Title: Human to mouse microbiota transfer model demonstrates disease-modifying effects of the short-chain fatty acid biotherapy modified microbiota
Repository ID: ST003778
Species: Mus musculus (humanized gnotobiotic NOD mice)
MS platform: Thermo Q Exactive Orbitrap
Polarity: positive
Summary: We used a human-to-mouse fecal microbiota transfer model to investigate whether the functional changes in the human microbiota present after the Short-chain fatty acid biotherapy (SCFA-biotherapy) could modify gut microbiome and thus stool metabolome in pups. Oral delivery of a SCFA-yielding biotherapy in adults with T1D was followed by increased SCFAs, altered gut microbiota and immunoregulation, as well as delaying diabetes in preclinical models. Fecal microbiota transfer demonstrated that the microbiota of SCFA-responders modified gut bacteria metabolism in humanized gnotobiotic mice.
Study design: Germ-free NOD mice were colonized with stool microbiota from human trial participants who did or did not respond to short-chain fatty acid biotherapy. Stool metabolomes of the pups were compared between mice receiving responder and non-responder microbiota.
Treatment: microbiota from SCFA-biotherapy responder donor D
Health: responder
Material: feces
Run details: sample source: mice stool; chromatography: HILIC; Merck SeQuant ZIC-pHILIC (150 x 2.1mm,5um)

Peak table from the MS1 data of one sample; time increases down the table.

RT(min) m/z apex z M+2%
5.16 630.3013 1.4e6 - -
5.16 448.2202 1.2e6 - -
5.17 240.1235 3.7e6 - -
5.17 306.1486 3.4e6 - -
5.17 321.1450 2.5e6 - -
5.17 416.1709 2.2e6 - -
5.17 337.1397 2.1e6 - -
5.17 334.1284 1.9e6 - -
5.17 329.1714 1.5e6 - -
5.17 520.3385 1.5e6 - -
5.17 316.1537 1.2e6 - -
5.17 244.0974 1.2e6 - -
5.17 375.1893 1.1e6 - -
5.17 355.1508 1.1e6 - -
5.19 239.1394 4.5e6 1 -
5.19 247.1544 1.6e6 - -
5.19 245.1752 1.5e6 - -
5.19 151.0758 1.1e6 - -
5.20 335.1601 3.2e6 - -
5.20 320.1620 2.2e6 - -
5.20 333.1450 1.8e6 - -
5.20 394.1501 1.4e6 - -
5.20 329.1145 1.4e6 - -
5.20 417.1709 1.4e6 - -
5.20 338.1738 1.1e6 - -
5.20 298.1642 1.1e6 - -
5.22 276.1810 3.6e6 - -
5.22 365.1715 2.3e6 - -
5.22 273.1239 2.0e6 - -
5.22 232.0974 2.0e6 - -
5.22 366.1547 1.7e6 - -
5.22 309.1817 1.4e6 - -
5.22 230.0848 1.4e6 - -
5.22 450.1764 1.3e6 - -
5.22 223.1335 1.1e6 - -
5.23 254.1139 2.1e6 - -
5.23 270.1790 2.0e6 - -
5.23 266.1388 1.9e6 - -
5.23 506.2799 1.9e6 - -
5.23 309.1576 1.9e6 - -
5.23 367.1503 1.9e6 - -
5.23 300.1569 1.9e6 - -
5.23 320.1127 1.8e6 - -
5.23 283.1288 1.7e6 - -
5.23 229.1823 1.7e6 - -
5.23 338.1598 1.4e6 - -
5.23 249.1259 1.3e6 - -
5.23 441.2027 1.1e6 - -
5.23 257.1501 1.1e6 - -
5.23 318.1337 1.1e6 - -
5.25 217.1548 4.0e6 - -
5.25 229.1552 3.8e6 - -
5.25 363.1552 1.7e6 - -
5.25 381.1665 1.7e6 - -
5.25 397.1774 1.4e6 - -
5.25 405.1671 1.3e6 - -
5.25 315.1557 1.3e6 - -
5.25 329.1512 1.3e6 - -
5.25 368.1337 1.2e6 - -
5.25 373.1751 1.2e6 - -
5.25 283.1664 1.0e6 - -
5.26 377.1704 3.5e6 - -
5.26 332.1496 1.4e6 - -
5.26 326.2079 1.2e6 - -
5.28 125.0364 5.2e6 - -
5.28 188.1286 4.3e6 - -
5.28 353.1707 2.7e6 - -
5.28 269.1508 2.4e6 - -
5.28 195.1232 2.3e6 - -
5.28 261.1453 2.0e6 - -
5.28 371.1932 2.0e6 - -
5.28 287.1855 1.2e6 - -
5.28 240.0692 1.2e6 - -
5.28 245.1501 1.2e6 - -
5.28 344.1311 1.0e6 - -
5.28 299.1260 1.0e6 - -
5.29 324.1586 4.5e6 1 -
5.29 304.2122 3.7e6 - -
5.29 336.1433 2.4e6 - -
5.29 314.1371 1.4e6 - -
5.29 345.1455 1.0e6 - -
5.31 377.1922 2.7e6 - -
5.31 184.0610 2.7e6 - -
5.31 206.0845 2.0e6 - -
5.31 263.1030 1.9e6 - -
5.31 440.3610 1.8e6 - -
5.31 312.1577 1.7e6 - -
5.31 346.1286 1.5e6 - -
5.31 177.0551 1.4e6 - -
5.31 489.3570 1.3e6 - -
5.31 306.0975 1.2e6 - -
5.31 348.1447 1.2e6 - -
5.31 524.3713 1.1e6 - -
5.32 239.0748 1.8e6 - -
5.32 171.0656 1.5e6 - -
5.32 413.3781 1.4e6 - -
5.32 148.0970 1.1e6 - -
5.34 310.2744 3.9e6 1 -
5.34 423.3624 3.5e6 1 -
5.34 456.3562 2.0e6 - -
5.34 488.3744 1.3e6 - -
5.34 316.3214 1.2e6 - -
5.36 442.3768 5.2e6 - -
5.36 197.1178 1.2e6 - -
5.37 316.1385 1.3e6 - -
5.39 293.1134 1.3e6 - -
5.39 298.2744 1.2e6 - -
5.40 138.0916 2.5e6 - -
5.40 304.1877 1.5e6 - -
5.40 437.3419 1.3e6 - -
5.40 299.1724 1.2e6 - -
5.40 301.1768 1.1e6 - -
5.42 121.0650 4.2e6 - -
5.42 327.1543 2.5e6 - -
5.42 285.1453 1.3e6 - -
5.45 212.1370 1.5e6 - -
5.48 104.0708 1.4e6 - -
5.52 377.2669 1.7e6 - -
5.52 472.3509 1.2e6 - -
5.54 193.1229 5.4e6 - -
5.54 459.3814 2.2e6 - -
5.54 251.1264 1.0e6 - -
5.54 443.3803 1.0e6 - -
5.55 253.1185 1.4e6 - -
5.55 228.1598 1.3e6 - -
5.55 492.4067 1.0e6 - -
5.57 439.3576 5.2e6 - -
5.57 246.1704 5.0e6 - -
5.57 365.1437 1.2e6 - -
5.58 492.3761 1.9e6 - -
5.58 133.1015 1.4e6 - -
5.58 87.0442 1.0e6 - -
5.60 191.0920 1.5e6 - -
5.61 441.2029 1.2e6 - -
5.63 216.1235 2.2e6 - -
5.63 279.1711 1.3e6 - -
5.64 226.1191 2.0e6 - -
5.64 105.0548 1.7e6 - -
5.64 426.2623 1.4e6 - -
5.64 284.1254 1.4e6 - -
5.64 455.2971 1.2e6 - -
5.67 474.3665 2.3e6 - -
5.70 194.1181 1.0e6 - -
5.72 624.4477 1.3e6 - -
5.72 516.2999 1.1e6 - -
5.73 534.3300 2.6e6 1 -
5.76 174.1129 2.6e6 - -
5.79 506.3848 2.0e6 - -
5.81 475.3774 1.8e6 - -
5.81 228.0693 1.4e6 - -
5.82 520.3669 1.3e6 - -
5.82 413.1735 1.0e6 - -
5.88 309.1575 1.0e6 - -
5.88 338.1736 1.0e6 - -
5.91 427.3255 3.6e6 - -
5.91 471.3475 3.5e6 - -
5.91 508.4004 2.9e6 - -
5.93 431.2780 2.3e6 - -
5.93 373.2744 1.2e6 - -
5.94 416.1710 1.6e6 - -
5.96 304.1181 1.3e6 - -
5.96 421.3464 1.1e6 - -
5.97 184.0610 4.6e6 - -
5.97 262.1654 2.5e6 - -
5.97 362.2538 1.8e6 - -
5.97 274.1074 1.5e6 - -
5.97 395.3007 1.3e6 - -
5.97 265.1552 1.3e6 - -
6.00 362.1236 2.1e6 - -
6.00 283.1079 1.3e6 - -
6.00 331.1295 1.1e6 - -
6.00 368.1706 1.1e6 - -
6.02 278.1387 1.1e6 - -
6.02 276.1224 1.1e6 - -
6.04 144.1022 2.5e6 - -
6.04 361.1403 1.6e6 - -
6.04 265.0974 1.4e6 - -
6.05 196.0974 3.1e6 - -
6.05 208.0974 1.6e6 - -
6.07 241.0707 2.5e6 - -
6.07 306.1334 2.3e6 - -
6.07 296.1483 2.3e6 - -
6.07 350.1230 1.8e6 - -
6.07 148.0971 1.5e6 - -
6.07 319.1663 1.3e6 - -
6.07 314.1593 1.2e6 - -
6.07 345.1451 1.0e6 - -
6.07 167.1071 1.0e6 - -
6.08 324.1434 3.5e6 - -
6.08 266.1023 3.1e6 - -
6.08 316.1386 2.0e6 - -
6.08 294.1327 2.0e6 - -
6.08 232.0973 1.8e6 - -
6.08 308.1495 1.8e6 - -
6.08 389.1703 1.7e6 - -
6.08 312.1440 1.7e6 - -
6.08 251.1029 1.5e6 - -
6.08 264.0868 1.5e6 - -
6.08 154.0866 1.4e6 - -
6.08 425.1927 1.3e6 - -
